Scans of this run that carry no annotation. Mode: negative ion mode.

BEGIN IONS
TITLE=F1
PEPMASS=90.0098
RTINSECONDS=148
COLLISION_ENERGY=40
51.446 6
90.010 100
END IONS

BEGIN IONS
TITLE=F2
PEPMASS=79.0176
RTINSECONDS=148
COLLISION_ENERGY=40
75.807 10
79.018 100
END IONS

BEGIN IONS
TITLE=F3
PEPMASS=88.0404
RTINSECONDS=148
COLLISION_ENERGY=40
88.040 100
END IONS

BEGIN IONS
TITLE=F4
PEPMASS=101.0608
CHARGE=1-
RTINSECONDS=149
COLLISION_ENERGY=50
59.014 18
101.061 100
END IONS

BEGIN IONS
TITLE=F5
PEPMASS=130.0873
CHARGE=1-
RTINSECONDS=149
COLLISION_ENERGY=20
130.055 1
130.061 1
130.087 100
130.108 1
130.113 1
130.127 1
END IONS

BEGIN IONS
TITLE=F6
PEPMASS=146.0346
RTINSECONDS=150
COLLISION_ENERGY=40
61.988 100
66.010 36
92.013 4
118.016 10
119.024 11
119.034 3
146.036 34
END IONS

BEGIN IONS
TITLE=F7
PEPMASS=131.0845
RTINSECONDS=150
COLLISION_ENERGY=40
61.988 100
85.066 72
END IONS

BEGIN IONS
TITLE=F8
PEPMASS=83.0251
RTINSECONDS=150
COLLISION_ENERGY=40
66.040 6
83.025 100
END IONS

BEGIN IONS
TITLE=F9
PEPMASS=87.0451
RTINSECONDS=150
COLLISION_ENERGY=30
53.444 50
61.915 53
87.045 100
END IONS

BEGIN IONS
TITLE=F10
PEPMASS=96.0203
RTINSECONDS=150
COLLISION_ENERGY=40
68.014 5
96.020 100
END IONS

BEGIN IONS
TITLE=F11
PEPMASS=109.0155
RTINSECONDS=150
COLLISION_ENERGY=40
51.519 6
109.016 100
END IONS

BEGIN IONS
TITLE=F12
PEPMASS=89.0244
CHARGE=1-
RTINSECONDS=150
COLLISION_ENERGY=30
55.485 2
59.014 2
83.387 2
89.024 100
END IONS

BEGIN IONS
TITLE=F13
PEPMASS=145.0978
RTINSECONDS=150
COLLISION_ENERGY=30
66.010 47
71.050 34
71.918 19
99.045 27
118.028 26
145.099 100
END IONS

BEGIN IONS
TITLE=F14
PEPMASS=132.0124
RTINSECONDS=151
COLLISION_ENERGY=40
64.093 4
77.015 4
132.012 100
END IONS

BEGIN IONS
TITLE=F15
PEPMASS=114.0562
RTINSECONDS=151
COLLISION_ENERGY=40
97.932 4
114.056 100
END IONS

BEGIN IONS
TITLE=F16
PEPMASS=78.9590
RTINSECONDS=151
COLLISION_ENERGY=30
78.919 100
78.959 26
79.018 16
END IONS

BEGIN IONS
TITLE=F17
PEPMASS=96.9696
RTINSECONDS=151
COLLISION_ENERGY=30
78.959 100
79.039 33
96.970 87
END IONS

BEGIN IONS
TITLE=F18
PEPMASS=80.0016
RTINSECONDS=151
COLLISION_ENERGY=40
55.713 2
80.002 100
END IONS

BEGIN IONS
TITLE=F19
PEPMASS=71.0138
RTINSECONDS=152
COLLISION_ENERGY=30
71.014 100
END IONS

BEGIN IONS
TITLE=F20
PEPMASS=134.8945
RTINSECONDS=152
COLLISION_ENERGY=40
60.991 1
66.010 17
92.026 2
93.021 9
99.926 4
108.032 10
134.895 100
END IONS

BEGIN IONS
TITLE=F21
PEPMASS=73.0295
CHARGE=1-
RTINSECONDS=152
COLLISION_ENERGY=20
63.959 100
END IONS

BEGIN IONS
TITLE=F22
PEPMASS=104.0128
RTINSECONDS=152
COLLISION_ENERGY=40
58.563 5
61.989 11
72.024 5
104.013 100
END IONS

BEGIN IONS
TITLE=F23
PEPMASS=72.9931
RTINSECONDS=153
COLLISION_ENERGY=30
51.465 7
72.993 100
END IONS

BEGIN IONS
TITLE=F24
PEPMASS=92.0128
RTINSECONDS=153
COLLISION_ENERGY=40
65.015 100
66.010 31
70.703 9
78.188 9
END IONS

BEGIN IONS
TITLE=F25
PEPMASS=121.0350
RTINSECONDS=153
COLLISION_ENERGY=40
51.025 11
56.921 10
61.989 33
65.014 12
79.890 12
86.966 14
93.021 19
94.024 46
121.036 100
END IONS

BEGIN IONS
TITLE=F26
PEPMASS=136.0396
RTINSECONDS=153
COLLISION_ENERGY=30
66.010 29
93.021 100
94.026 21
109.016 36
END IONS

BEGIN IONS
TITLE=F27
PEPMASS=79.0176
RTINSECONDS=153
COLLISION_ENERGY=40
78.919 100
78.959 27
79.018 76
END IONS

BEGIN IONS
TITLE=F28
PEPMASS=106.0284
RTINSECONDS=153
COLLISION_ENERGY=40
52.930 15
65.015 77
79.112 17
106.029 100
END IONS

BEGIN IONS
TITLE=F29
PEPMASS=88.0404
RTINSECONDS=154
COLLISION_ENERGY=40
55.157 3
88.040 100
END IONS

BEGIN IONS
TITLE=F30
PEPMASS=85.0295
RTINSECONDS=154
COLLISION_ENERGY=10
57.993 44
85.030 100
END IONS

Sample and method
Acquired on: Thermo Orbitrap Exploris 120
Sample: run type: pooled QC; material: Tumor cells; chromatography: HILIC; Atlantis Premier BEH Z-HILIC Column (2.1 × 100 mm, 1.7 μm)
Project: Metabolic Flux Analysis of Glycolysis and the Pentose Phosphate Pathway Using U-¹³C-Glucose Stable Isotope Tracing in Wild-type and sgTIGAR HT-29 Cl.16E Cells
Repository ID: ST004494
